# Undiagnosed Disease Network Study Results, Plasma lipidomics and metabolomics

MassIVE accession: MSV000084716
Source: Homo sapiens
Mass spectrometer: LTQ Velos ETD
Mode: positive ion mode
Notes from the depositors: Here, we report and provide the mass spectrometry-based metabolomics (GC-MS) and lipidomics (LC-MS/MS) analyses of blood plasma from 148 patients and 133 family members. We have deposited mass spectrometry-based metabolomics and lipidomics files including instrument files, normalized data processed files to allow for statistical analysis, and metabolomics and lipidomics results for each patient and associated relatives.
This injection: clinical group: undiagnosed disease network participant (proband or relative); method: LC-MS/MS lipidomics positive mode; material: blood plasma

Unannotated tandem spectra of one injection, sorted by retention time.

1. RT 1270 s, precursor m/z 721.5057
184.073,100|185.077,31|186.078,15

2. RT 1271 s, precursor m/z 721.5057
183.971,100|184.967,33|185.973,16|479.276,4|480.324,5|597.568,4|661.371,4

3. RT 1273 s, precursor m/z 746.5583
183.956,100|184.953,18|186.026,4|505.351,3|603.425,7|604.492,11|605.449,75|728.484,9

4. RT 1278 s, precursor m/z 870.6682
183.963,14|462.302,3|550.228,4|810.449,3|811.466,10|812.551,100|870.663,10

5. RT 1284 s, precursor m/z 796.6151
184.033,100|185.002,17|526.305,5|527.321,10|613.555,4|737.504,17

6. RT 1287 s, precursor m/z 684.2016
147.066,8|149.045,33|167.055,4|207.032,9|221.084,48|223.064,7|225.043,29|239.095,15|266.999,10|281.051,19|285.010,21|299.062,14|324.987,3|341.018,100|355.070,63|359.029,79|400.984,17|415.037,4|418.995,5|429.088,33|475.003,8

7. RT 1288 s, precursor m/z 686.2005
149.045,61|221.084,73|222.085,20|223.079,24|225.043,48|239.095,25|281.051,25|285.010,24|299.062,18|341.017,94|342.018,61|343.016,100|355.070,70|356.070,44|357.068,70|359.028,80|360.029,49|361.026,79|402.982,20|429.088,33|430.089,27|431.087,58

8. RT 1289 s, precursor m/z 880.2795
163.060,4|223.064,4|237.079,100|238.080,25|239.076,22|311.098,5

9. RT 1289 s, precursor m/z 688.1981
149.045,50|151.041,22|221.084,45|222.085,24|223.080,36|225.043,35|227.039,30|341.017,33|342.018,42|343.015,100|344.016,44|345.013,40|355.070,22|356.069,24|357.067,68|358.067,29|359.034,30|360.029,32|361.026,76|362.025,39|363.023,39|431.085,28

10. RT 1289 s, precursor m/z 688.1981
223.087,4|340.972,4|342.029,5|342.969,17|343.996,9|344.980,6|355.015,6|356.012,9|357.016,27|358.007,10|359.005,12|361.073,4|429.002,14|430.063,28|431.048,100|432.017,59|433.016,82|449.097,3

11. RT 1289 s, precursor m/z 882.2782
163.060,6|223.064,4|237.079,100|238.080,44|239.076,60|240.076,10|241.073,4|311.098,4|312.099,3|313.095,4

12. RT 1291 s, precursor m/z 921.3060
358.112,3|490.485,5|492.446,13|618.090,3|632.528,5|731.568,5|769.665,3|782.573,4|802.587,13|817.007,4|830.231,3|835.639,100|836.538,27|860.333,26|861.542,44|862.319,15|885.268,10|893.759,10|902.529,3|903.654,14

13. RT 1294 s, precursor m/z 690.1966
149.045,44|151.042,47|221.085,39|222.085,22|223.081,56|225.045,22|227.039,37|287.007,28|343.015,88|344.015,76|345.013,100|346.014,29|357.067,65|358.067,57|359.066,72|360.061,26|361.027,67|362.026,64|363.024,89|431.084,23|432.086,22|433.086,49

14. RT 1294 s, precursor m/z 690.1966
223.185,4|343.001,10|344.085,6|345.028,16|346.071,5|347.034,4|356.094,4|357.141,11|358.117,14|359.057,18|360.160,4|361.086,8|363.016,4|430.054,10|431.070,41|432.067,49|433.054,100|434.044,44|435.079,54

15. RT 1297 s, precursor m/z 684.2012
147.066,8|149.045,30|167.055,4|207.032,8|221.084,46|223.064,7|225.043,31|239.095,16|266.999,9|281.051,18|285.010,19|295.103,3|299.061,14|341.017,100|355.070,72|359.028,77|400.984,17|415.035,4|418.995,6|429.088,45|475.003,9

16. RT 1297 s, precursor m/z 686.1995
149.045,57|221.084,70|222.085,19|223.080,24|225.043,35|239.094,18|281.051,21|285.010,20|299.062,17|341.018,93|342.018,55|343.015,100|355.070,69|356.070,34|357.067,71|359.029,70|360.029,37|361.026,65|402.981,18|429.090,23|430.091,24|431.086,54

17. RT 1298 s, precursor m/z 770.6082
184.064,82|502.351,10|629.548,100|710.544,5

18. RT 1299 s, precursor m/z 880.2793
163.060,5|223.065,3|237.079,100|238.080,27|239.076,20|311.099,4

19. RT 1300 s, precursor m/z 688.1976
149.045,54|151.041,24|221.084,40|222.086,19|223.080,48|225.043,39|239.095,19|241.092,20|287.005,23|341.016,36|342.019,35|343.015,100|344.015,45|345.014,54|357.068,76|358.066,33|359.048,36|360.030,29|361.025,73|362.026,39|363.022,35|431.088,34

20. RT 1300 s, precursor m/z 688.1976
297.215,3|341.073,6|341.985,11|343.037,20|344.041,12|345.040,9|355.098,5|356.135,8|357.059,15|358.122,5|359.050,11|429.002,12|430.227,24|431.056,100|432.057,49|433.098,82

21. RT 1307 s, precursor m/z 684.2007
147.065,8|149.045,32|167.056,4|207.032,9|221.084,48|223.064,7|225.043,31|239.095,16|266.999,8|281.051,20|285.010,17|299.061,13|341.017,100|355.070,71|359.028,81|400.984,17|415.037,3|418.995,5|429.088,42|475.003,8|489.055,3

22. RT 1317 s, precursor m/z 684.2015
147.066,9|149.045,30|167.055,4|207.032,9|221.084,47|223.064,7|225.043,28|239.095,17|266.999,9|281.051,20|285.010,18|295.103,3|299.062,15|341.018,100|355.070,71|359.029,77|400.984,17|415.038,4|418.995,5|429.089,44|475.003,8

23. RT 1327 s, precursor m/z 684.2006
147.066,9|149.045,36|167.056,5|207.032,11|221.084,49|223.064,7|225.043,31|239.095,14|266.999,10|281.051,18|285.010,23|299.062,15|324.988,4|341.018,100|355.070,55|359.029,81|400.984,17|418.995,5|429.088,21|475.003,6

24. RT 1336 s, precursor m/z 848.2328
104.107,4|163.061,4|184.073,100|221.084,4|237.079,52|281.051,6|299.061,4|355.070,18|415.035,3|664.509,84|665.512,33|788.574,5

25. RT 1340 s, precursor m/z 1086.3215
266.960,8|281.042,36|299.131,11|324.951,7|326.966,4|341.070,30|354.970,100|369.050,5|371.071,9|429.094,46|445.025,22|502.958,38|577.176,11|795.516,4|799.132,7|971.249,5|1026.827,11|1035.740,9|1037.087,57|1051.196,28|1068.770,6|1077.182,6

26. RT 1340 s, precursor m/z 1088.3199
267.075,13|269.061,13|281.081,15|283.165,14|343.009,13|354.982,89|356.044,68|357.083,25|429.109,68|430.066,31|431.101,15|445.214,14|503.023,60|503.979,14|505.157,23|829.420,13|1023.511,16|1028.763,15|1037.442,13|1039.132,100|1053.246,59|1070.805,14

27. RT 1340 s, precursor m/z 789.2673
183.975,100|185.050,10|185.970,4|236.985,30|237.971,13|311.014,4|770.547,4

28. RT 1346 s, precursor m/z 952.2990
237.018,21|311.044,3|607.099,4|681.114,10|902.267,13|903.146,100

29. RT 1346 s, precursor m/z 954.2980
163.060,5|223.064,6|237.079,100|238.080,25|239.076,19|311.098,6

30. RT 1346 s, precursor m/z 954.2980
237.045,17|238.037,6|239.062,4|682.195,4|683.144,7|903.332,4|904.464,35|905.213,100
